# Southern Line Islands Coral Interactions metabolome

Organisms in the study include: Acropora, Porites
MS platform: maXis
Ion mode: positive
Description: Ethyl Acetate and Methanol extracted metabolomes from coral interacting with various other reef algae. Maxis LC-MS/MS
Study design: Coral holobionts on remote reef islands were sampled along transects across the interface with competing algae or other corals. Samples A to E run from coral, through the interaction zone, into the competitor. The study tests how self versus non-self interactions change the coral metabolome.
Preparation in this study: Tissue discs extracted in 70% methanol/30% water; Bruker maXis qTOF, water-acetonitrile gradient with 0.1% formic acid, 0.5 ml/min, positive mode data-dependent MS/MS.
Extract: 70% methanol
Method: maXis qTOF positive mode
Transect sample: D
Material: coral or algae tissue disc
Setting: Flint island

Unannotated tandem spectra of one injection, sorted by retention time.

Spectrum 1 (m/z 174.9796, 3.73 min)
mz,intensity
157.0128,37
156.9612,59
138.9514,100
134.9394,30
117.0537,29
116.9331,30
97.9888,40
97.9573,38
94.8987,35
49.0179,36

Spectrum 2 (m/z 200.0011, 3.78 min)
mz,intensity
188.9701,16
176.9819,28
174.9737,23
170.9666,15
157.0004,17
156.9609,100
152.9520,23
138.9606,42
134.9433,16
116.9332,22

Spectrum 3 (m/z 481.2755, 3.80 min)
mz,intensity
439.8899,87
385.8337,100
384.2481,79
370.7912,94
356.1154,81
353.2965,89
236.9936,79
203.0933,98
164.9160,83
147.1064,85

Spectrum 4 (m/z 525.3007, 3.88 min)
mz,intensity
413.2596,83
395.7733,86
392.8550,97
370.8138,88
349.8777,86
301.1550,76
276.9725,93
273.1172,95
172.1160,86
129.1082,100

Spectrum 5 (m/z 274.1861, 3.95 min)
mz,intensity
256.1664,63
220.9495,41
216.9392,42
201.1010,41
200.1104,62
186.1230,64
185.1202,100
184.1146,41
158.0319,40
154.0713,40

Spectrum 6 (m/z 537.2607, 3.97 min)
mz,intensity
455.7755,47
449.1801,53
428.8885,53
404.8545,45
376.8976,40
212.0590,42
210.1043,49
202.0674,41
135.0549,47
110.0731,100

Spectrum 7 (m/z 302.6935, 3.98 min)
mz,intensity
299.7955,42
266.9196,30
229.1270,30
227.0979,37
205.9992,31
201.9911,35
172.1028,31
153.0847,32
120.0827,100
115.0852,30

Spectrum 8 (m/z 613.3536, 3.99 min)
mz,intensity
480.9017,80
466.9290,80
422.2578,92
396.8772,82
358.7904,90
343.1829,88
316.0412,100
198.1037,92
173.0233,82
146.0917,80

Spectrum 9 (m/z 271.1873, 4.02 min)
mz,intensity
234.9449,57
226.1577,54
225.1230,56
220.0337,69
203.9279,58
198.1268,98
186.1164,65
185.1172,100
184.1099,100
142.9646,67

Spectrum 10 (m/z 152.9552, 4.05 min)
mz,intensity
134.9455,18
120.9595,16
118.9388,14
117.9338,25
116.9324,100
113.9585,21
112.0017,14

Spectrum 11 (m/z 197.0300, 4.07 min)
mz,intensity
174.9752,92
165.9474,44
156.9644,100
140.9536,41
138.9499,70
123.0833,49
122.9453,59
116.9326,45
111.1146,43
106.9945,56

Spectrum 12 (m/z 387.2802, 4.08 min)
mz,intensity
346.9058,22
333.9181,24
273.8578,23
262.9546,23
260.9060,29
205.1774,21
205.1296,100
204.9836,24
178.1192,39
149.1288,21

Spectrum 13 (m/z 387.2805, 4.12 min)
mz,intensity
347.1621,7
328.9401,7
266.8714,7
233.9730,8
206.1332,11
205.1313,100
199.0267,7
194.1350,7
178.1223,15
128.9230,7

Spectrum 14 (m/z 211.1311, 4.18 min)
mz,intensity
196.1032,71
175.0609,36
156.9706,44
153.0702,47
140.9608,42
139.0275,46
138.9641,37
133.9771,100
128.9885,35
109.0703,30

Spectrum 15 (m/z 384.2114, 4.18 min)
mz,intensity
340.8386,18
331.3557,15
321.0359,18
205.1320,100
194.1959,19
183.1465,15
178.1343,18
174.9398,19
157.1352,17
138.0576,18

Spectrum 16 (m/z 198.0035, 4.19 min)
mz,intensity
178.9428,39
174.9758,100
166.9696,39
158.9693,40
156.9648,67
140.9576,47
138.9578,55
120.9521,72
106.9914,40
106.9584,39

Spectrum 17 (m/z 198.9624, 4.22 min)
mz,intensity
174.9720,100
172.9578,35
145.0112,31
139.9488,35
138.9530,31
134.9486,33
129.0585,29
120.9558,80
106.9871,28
51.0450,35

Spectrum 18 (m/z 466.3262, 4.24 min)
mz,intensity
413.2899,51
412.2796,59
406.2294,44
393.8417,48
337.2525,100
296.2258,52
264.1629,56
213.1764,56
120.0833,44
108.0892,54

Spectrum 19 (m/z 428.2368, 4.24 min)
mz,intensity
428.2342,100
426.2547,47
389.8546,43
383.4716,66
359.8579,54
345.4060,47
316.8377,43
192.0714,43
175.0660,50
123.0788,44

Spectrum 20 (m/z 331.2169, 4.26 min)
mz,intensity
329.2000,100
292.8821,39
276.9099,51
263.8982,45
261.0960,40
259.8689,36
252.9090,35
247.8732,40
246.8902,44
213.1331,36

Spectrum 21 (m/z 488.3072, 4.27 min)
mz,intensity
470.2817,100
445.9887,76
417.8407,71
413.9415,71
363.2000,85
347.6628,73
204.1498,85
199.1249,68
120.0835,73
112.0861,84

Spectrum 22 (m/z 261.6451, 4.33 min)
mz,intensity
244.9385,100
232.9206,55
226.9271,68
219.1075,64
218.9484,54
181.9852,53
179.9984,64
158.9515,50
143.9108,51
135.0529,56

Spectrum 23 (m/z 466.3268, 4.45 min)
mz,intensity
412.2828,100
338.2530,54
337.2517,62
319.2399,87
295.2007,36
229.1607,35
227.1438,39
211.1492,36
209.1336,58
158.0797,31

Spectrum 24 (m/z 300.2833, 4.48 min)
mz,intensity
269.9265,95
264.2216,100
263.7392,93
227.0833,82
214.9326,79
206.9089,77
200.9828,89
171.1228,84
140.1427,98
140.0879,75

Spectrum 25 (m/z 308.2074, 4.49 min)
mz,intensity
218.8691,26
216.2066,30
210.1269,100
209.9374,27
199.0996,29
197.1177,24
194.0961,29
175.9178,26
159.0295,27
155.9722,30

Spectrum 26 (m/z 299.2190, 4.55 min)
mz,intensity
254.1860,56
243.0277,38
227.1284,38
226.1610,77
213.1415,46
213.1187,34
209.1653,35
198.1200,55
185.1190,100
166.0861,39

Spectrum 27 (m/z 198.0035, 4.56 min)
mz,intensity
176.9644,48
174.9714,55
158.9492,52
157.9872,53
156.9695,50
156.9606,100
138.9601,41
124.9942,43
121.9533,51
120.9537,76

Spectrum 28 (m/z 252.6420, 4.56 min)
mz,intensity
243.1022,33
236.9458,42
234.9544,100
225.0007,33
212.1522,32
210.9509,38
185.9672,58
185.0456,32
182.9344,41
93.0774,33

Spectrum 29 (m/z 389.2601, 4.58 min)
mz,intensity
387.2284,70
326.3607,100
322.8752,64
319.8852,72
289.8518,64
286.3352,84
285.8807,72
278.1401,66
177.0917,64
149.0270,66

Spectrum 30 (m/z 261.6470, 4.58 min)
mz,intensity
245.9437,62
208.9351,62
203.9167,62
200.9744,62
200.9237,64
183.0771,84
178.9428,100
174.9794,72
169.0401,64
128.0702,61

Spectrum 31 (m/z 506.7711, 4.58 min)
mz,intensity
504.2755,45
496.7610,38
469.3195,41
380.1898,33
376.8520,32
367.6706,41
352.1939,40
351.6910,100
283.1480,43
269.0836,33

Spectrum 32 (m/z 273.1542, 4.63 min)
mz,intensity
244.9363,60
223.1415,43
198.9338,57
194.7704,39
185.1212,100
177.1561,40
176.1414,96
174.9424,56
152.1039,54
111.0460,43

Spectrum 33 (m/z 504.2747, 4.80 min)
mz,intensity
502.1148,93
428.8263,95
392.3418,84
391.2820,84
379.8512,98
361.3655,100
356.8810,84
319.1158,95
286.9813,84
156.9078,84

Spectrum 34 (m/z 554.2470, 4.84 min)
mz,intensity
487.8183,21
352.2197,19
351.2170,73
331.9899,20
278.1808,38
277.1792,100
242.0449,32
204.1823,25
173.1333,20
138.0669,21

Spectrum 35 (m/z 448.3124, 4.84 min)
mz,intensity
338.2542,100
265.1993,66
213.1679,66
209.1277,71
159.1147,63
135.1152,62
113.0616,61
103.0408,64
102.0673,68
61.9689,59

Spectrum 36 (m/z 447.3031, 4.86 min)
mz,intensity
412.2931,74
363.1312,77
336.9179,79
319.2371,74
314.2921,74
313.0689,87
260.1766,74
149.0194,97
130.0733,100
94.0494,84

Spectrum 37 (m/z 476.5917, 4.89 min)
mz,intensity
471.2609,61
466.2216,99
405.0829,71
399.7250,63
370.2045,71
348.1783,61
280.1647,73
233.1650,82
207.1253,100
138.0738,60

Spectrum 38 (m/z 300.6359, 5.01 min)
mz,intensity
255.9250,100
251.0924,95
244.1325,98
234.9087,81
231.9500,93
218.9046,81
202.1472,86
181.0738,91
174.0750,100
119.0824,82

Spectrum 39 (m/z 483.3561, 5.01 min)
mz,intensity
412.2845,100
397.1912,28
394.8583,29
338.2551,39
337.2517,66
328.1250,34
320.2466,36
319.2471,95
227.1466,37
199.1419,26

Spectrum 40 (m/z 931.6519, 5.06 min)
mz,intensity
929.2202,35
742.6655,39
664.6586,31
466.3147,52
448.3096,100
432.2894,33
431.3045,40
430.3018,77
412.2831,33
136.0724,30

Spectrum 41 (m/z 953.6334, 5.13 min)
mz,intensity
908.1483,15
889.0982,9
798.3384,10
716.8585,11
506.3165,12
489.3018,16
488.3810,12
488.2972,100
466.3228,9
374.8759,11

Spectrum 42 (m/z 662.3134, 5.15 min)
mz,intensity
553.6924,38
553.2289,29
479.8773,32
446.3041,30
437.1943,32
368.1670,62
351.1333,62
295.1398,41
228.1434,33
159.0910,100

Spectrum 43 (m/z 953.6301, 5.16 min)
mz,intensity
906.3092,15
856.0425,18
852.3836,15
816.1860,14
510.2794,14
490.3233,22
489.3097,17
488.2968,100
457.8141,16
418.3129,13

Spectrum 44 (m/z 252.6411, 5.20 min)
mz,intensity
235.1312,39
204.1156,38
197.1043,55
185.0915,36
177.1263,45
173.1674,38
135.1205,36
122.0214,36
113.9867,100
105.0679,42

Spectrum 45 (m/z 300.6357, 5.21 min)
mz,intensity
295.2473,29
253.1380,100
244.1331,56
236.1058,36
232.1226,29
220.1672,29
205.1006,32
202.0746,54
135.0516,51
109.0994,29

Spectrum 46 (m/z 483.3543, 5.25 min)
mz,intensity
430.2976,22
413.2803,20
412.2820,100
337.2500,37
319.2381,28
319.1874,15
250.1750,16
241.1569,16
199.1542,15
159.1162,18

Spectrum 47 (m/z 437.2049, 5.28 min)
mz,intensity
393.2574,77
389.4814,66
364.9653,68
360.8553,68
358.8656,71
349.8329,63
343.3819,72
299.8990,100
200.8866,63
193.0657,77

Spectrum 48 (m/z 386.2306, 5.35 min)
mz,intensity
326.1025,32
272.1192,34
242.1076,27
239.1438,35
237.1019,65
231.2083,26
219.0909,100
204.0934,27
201.0807,45
183.0695,63

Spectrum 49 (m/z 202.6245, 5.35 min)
mz,intensity
201.0809,80
195.9087,29
191.0529,30
183.0699,100
151.0385,31
146.0682,36
137.9691,38
124.9766,39
115.9799,30
108.9958,34

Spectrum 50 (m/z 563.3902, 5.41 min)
mz,intensity
469.9530,86
468.9180,93
433.0992,78
380.1700,84
329.8753,100
306.1875,84
299.1792,79
250.1847,84
173.0337,91
109.0993,79

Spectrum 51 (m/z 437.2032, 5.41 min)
mz,intensity
383.3626,89
324.8554,87
312.9177,87
305.8637,100
278.0003,83
245.0390,89
233.1849,83
227.0531,83
185.1022,83
141.1238,89

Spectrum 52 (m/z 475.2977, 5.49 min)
mz,intensity
475.2906,100
429.2897,39
401.4342,45
391.0859,41
356.2578,41
292.8819,47
250.1839,50
232.1164,50
191.0083,46
176.1078,41

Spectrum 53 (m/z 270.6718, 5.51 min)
mz,intensity
243.0847,65
219.0880,87
197.1190,71
173.0103,58
168.0798,57
158.0715,64
154.9994,58
142.1234,53
133.0641,100
127.0290,58

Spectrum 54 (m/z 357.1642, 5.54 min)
mz,intensity
334.9012,47
295.2268,56
228.0591,100
219.0252,48
210.9768,62
156.0368,51
155.0737,47
155.0316,49
145.1025,47
119.0901,48

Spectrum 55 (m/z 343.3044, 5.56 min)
mz,intensity
311.8587,12
248.9425,11
241.2333,39
240.2315,100
210.8892,12
184.1772,14
183.1774,12
136.9303,11
111.0432,10
104.0127,12

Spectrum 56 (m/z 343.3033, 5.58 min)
mz,intensity
282.0199,13
242.2336,11
240.2327,100
188.8604,12
182.9879,15
158.9966,12
151.0966,11
142.9975,12
129.0358,17
123.1141,11

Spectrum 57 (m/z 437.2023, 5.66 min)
mz,intensity
419.1676,75
397.8294,88
325.1712,79
320.1198,100
303.1208,84
202.8492,75
197.0882,95
185.1645,82
181.1645,79
124.0811,84

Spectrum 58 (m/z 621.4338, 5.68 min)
mz,intensity
588.3250,71
501.2504,67
499.9370,74
483.1476,68
481.5303,65
448.8382,79
437.2093,68
329.2453,100
182.0979,70
179.1409,68

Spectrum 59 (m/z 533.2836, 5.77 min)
mz,intensity
531.3618,73
513.2771,75
453.8952,75
421.1459,93
419.3670,77
339.8835,100
331.1777,92
284.8782,68
271.7964,78
165.0742,78

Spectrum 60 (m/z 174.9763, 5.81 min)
mz,intensity
174.9725,14
161.1219,34
156.9608,100
152.9494,21
138.9492,66
136.9782,38
129.0697,28
128.0723,15
92.9179,15
92.9045,31

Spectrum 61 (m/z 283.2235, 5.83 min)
mz,intensity
198.1346,77
195.0788,68
188.8415,92
185.1077,100
184.1049,68
171.1019,95
169.8701,68
158.1024,82
130.0644,89
127.0473,76

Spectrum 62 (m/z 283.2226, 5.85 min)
mz,intensity
270.9246,70
260.9093,75
231.2016,72
227.0892,78
225.9136,80
214.0725,100
175.0240,73
124.0834,70
96.8984,77
81.9886,69

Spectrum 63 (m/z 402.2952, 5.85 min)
mz,intensity
345.0402,33
302.2026,31
293.1340,32
287.2055,31
286.2039,37
230.1376,100
199.1356,31
198.1318,45
174.0766,76
167.1084,33

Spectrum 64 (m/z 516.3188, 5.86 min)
mz,intensity
408.8333,21
302.0953,17
229.0910,16
189.1302,18
184.0736,100
124.9987,16
119.0496,17
109.1097,23
105.0628,16
104.1095,32

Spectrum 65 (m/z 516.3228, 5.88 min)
mz,intensity
441.4315,27
389.0146,24
280.9018,26
260.2059,26
195.1178,24
185.0742,27
184.0736,100
157.0978,24
105.1220,24
95.8765,28

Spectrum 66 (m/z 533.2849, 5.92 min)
mz,intensity
519.3332,88
408.9824,82
335.1014,100
332.0879,83
282.2009,85
263.1550,77
256.2560,88
182.0283,77
135.0505,78
106.9975,82

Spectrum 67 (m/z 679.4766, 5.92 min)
mz,intensity
438.2049,69
261.2259,100
243.2094,75
163.1469,77
161.1296,68
143.0813,86
134.1015,71
123.1121,66
121.1129,68
97.1062,74

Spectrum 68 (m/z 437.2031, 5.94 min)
mz,intensity
426.8633,76
379.9101,78
364.8401,100
349.8555,96
313.1607,85
223.0998,94
217.0472,94
172.9762,96
135.0758,89
125.1120,89

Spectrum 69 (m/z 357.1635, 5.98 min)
mz,intensity
357.1602,49
293.0543,100
277.1355,69
276.1327,86
237.0645,90
228.0582,55
195.1044,53
156.0359,98
131.0012,47
127.0384,45

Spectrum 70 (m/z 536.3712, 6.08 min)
mz,intensity
534.3345,30
534.2822,59
533.2712,100
410.9042,34
364.8970,29
221.0887,29
132.1025,74
104.1084,71
78.0981,27
73.0517,31

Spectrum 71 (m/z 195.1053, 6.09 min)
mz,intensity
179.0597,31
175.0186,31
156.9635,66
154.0714,30
138.9550,66
121.0294,100
120.9507,60
113.9607,30
97.0316,29
95.0511,74

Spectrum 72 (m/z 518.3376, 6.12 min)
mz,intensity
500.3145,18
456.8128,9
365.0299,9
352.9780,10
269.0341,9
243.2094,8
205.1260,10
184.0724,100
124.9974,14
104.1068,16

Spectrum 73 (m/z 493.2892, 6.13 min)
mz,intensity
350.0452,53
237.2384,55
157.1025,55
143.0811,69
127.0831,56
127.0405,54
123.0501,53
119.0843,100
103.0407,53
66.9828,57

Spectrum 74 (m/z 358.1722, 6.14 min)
mz,intensity
294.0921,46
293.0759,65
277.1412,100
275.0942,53
228.0598,97
203.0221,48
147.0282,52
121.1127,46
111.0412,48
107.0859,54

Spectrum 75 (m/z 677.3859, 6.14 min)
mz,intensity
675.3566,48
538.7556,67
379.1886,45
262.2209,46
261.2206,100
243.2144,83
210.7626,48
164.1090,46
151.1543,47
147.1110,47

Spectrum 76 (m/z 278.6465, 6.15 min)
mz,intensity
253.9732,88
234.8960,84
210.8811,95
203.1128,95
184.0741,89
177.9986,86
164.0581,98
137.0571,79
118.9187,81
105.0709,100

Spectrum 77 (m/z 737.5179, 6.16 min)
mz,intensity
734.4335,80
605.7008,70
557.7741,83
554.5589,98
529.2131,89
525.3194,83
467.3381,76
438.0926,100
427.1557,67
204.0417,76

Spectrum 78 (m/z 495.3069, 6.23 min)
mz,intensity
429.7965,15
309.2287,14
297.1793,16
287.1608,15
229.1213,14
221.1334,14
184.0735,100
156.0369,31
133.1261,16
50.0574,16

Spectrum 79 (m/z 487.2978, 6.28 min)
mz,intensity
437.1891,55
403.8987,70
392.8280,60
305.9615,58
291.3004,74
264.1310,58
195.1206,65
184.0775,57
140.0856,53
104.1063,100

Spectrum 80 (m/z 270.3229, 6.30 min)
mz,intensity
260.9193,74
214.9911,77
202.9147,77
174.9716,85
136.9282,100
136.1120,75
131.0014,77
121.0626,71
119.0194,89
98.9805,85

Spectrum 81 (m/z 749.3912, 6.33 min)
mz,intensity
749.3808,100
625.7863,26
585.2261,25
511.2197,26
510.0728,26
461.0094,30
408.3229,26
378.2792,26
295.8224,31
289.1442,34

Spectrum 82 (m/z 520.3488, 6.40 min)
mz,intensity
502.3253,21
444.3002,14
383.1873,13
348.9849,13
268.2971,14
242.2834,13
185.0719,12
184.0740,100
125.1031,15
104.1077,12

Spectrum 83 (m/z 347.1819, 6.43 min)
mz,intensity
289.1609,55
276.1454,65
268.0887,57
266.1456,100
233.0890,52
228.0584,72
173.0156,54
170.0336,63
156.0387,54
135.1153,54

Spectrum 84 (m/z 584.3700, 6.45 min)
mz,intensity
531.2426,14
527.2898,20
526.2852,54
525.2812,100
369.2104,21
363.2260,13
318.2492,16
303.0887,15
174.0719,15
104.1264,12

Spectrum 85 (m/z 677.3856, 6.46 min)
mz,intensity
638.2989,92
547.2659,89
433.1610,92
406.2895,100
406.2293,96
377.2339,96
373.1782,89
263.1191,83
223.0966,83
198.1344,98

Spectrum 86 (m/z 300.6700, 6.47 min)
mz,intensity
298.3702,93
276.9390,88
261.0824,80
252.9083,86
193.1070,100
173.0963,82
161.1405,84
146.9998,96
133.1028,82
127.9617,82

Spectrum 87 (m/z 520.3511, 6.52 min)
mz,intensity
518.3035,54
517.3242,38
396.9682,41
361.2033,36
335.1885,37
258.1037,50
184.0743,83
146.9879,35
104.1103,100
98.9842,55

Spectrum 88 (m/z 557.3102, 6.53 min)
mz,intensity
331.2826,55
313.2710,85
290.1508,39
289.1503,100
243.0894,29
240.2476,32
239.2314,54
233.0939,42
132.0984,38
104.1062,48

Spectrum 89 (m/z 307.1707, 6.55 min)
mz,intensity
181.0279,27
180.9556,34
179.9743,24
162.9556,27
154.9574,31
154.9409,51
136.9308,100
124.9984,29
111.0433,23
104.1082,26

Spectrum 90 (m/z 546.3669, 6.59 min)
mz,intensity
528.3304,14
479.3327,12
367.1935,13
364.2968,14
317.3807,10
289.1587,9
258.1139,10
185.0780,15
184.0741,100
104.1064,29

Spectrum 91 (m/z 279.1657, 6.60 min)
mz,intensity
236.9141,35
224.1258,59
203.1502,32
195.0897,31
194.9179,32
165.1104,28
150.0297,57
149.0244,100
125.0054,35
119.0868,30

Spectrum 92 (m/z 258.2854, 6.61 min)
mz,intensity
256.2049,84
235.9502,37
203.0963,30
187.0927,20
186.1140,19
173.1254,22
172.1138,72
171.1049,100
156.0967,19
91.0551,23

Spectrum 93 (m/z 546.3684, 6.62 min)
mz,intensity
546.3635,8
528.3456,9
376.9992,9
354.4164,9
349.2422,8
247.1408,9
186.0828,8
185.0730,13
184.0740,100
104.1063,12

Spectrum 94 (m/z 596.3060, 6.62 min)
mz,intensity
596.3047,15
535.2723,13
507.2461,28
390.3134,11
389.3033,30
388.2982,11
387.2899,14
228.9951,11
207.9978,100
120.9686,19

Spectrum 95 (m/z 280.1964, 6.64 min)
mz,intensity
280.1971,19
225.9603,17
224.1311,43
195.0875,22
174.9479,15
151.0921,16
149.0234,100
143.0862,16
136.9308,40
118.9212,36

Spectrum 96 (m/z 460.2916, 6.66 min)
mz,intensity
420.2503,19
419.2522,33
418.2486,32
417.2347,100
399.2603,27
342.2719,20
337.2741,26
286.2007,22
177.9963,23
176.9937,71

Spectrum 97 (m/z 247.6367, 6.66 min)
mz,intensity
209.8856,46
194.9234,41
193.9853,58
183.0341,56
182.1224,43
155.0391,47
136.9259,40
135.0521,100
135.0384,44
133.0412,45

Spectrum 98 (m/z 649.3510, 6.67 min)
mz,intensity
401.0400,21
390.3057,17
389.3065,100
376.9062,15
315.2725,15
261.0479,16
228.1524,15
155.0140,24
145.0953,15
116.0761,18

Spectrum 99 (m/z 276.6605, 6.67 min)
mz,intensity
230.1137,50
215.0553,52
210.9724,56
198.9341,52
154.9401,100
149.0241,52
136.9334,59
129.0212,50
125.1099,50
112.0124,49

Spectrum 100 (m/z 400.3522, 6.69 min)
mz,intensity
329.1387,36
300.1063,47
291.0322,38
283.2648,100
282.0773,35
254.1418,39
197.1108,42
175.1479,35
173.1335,32
131.0879,34
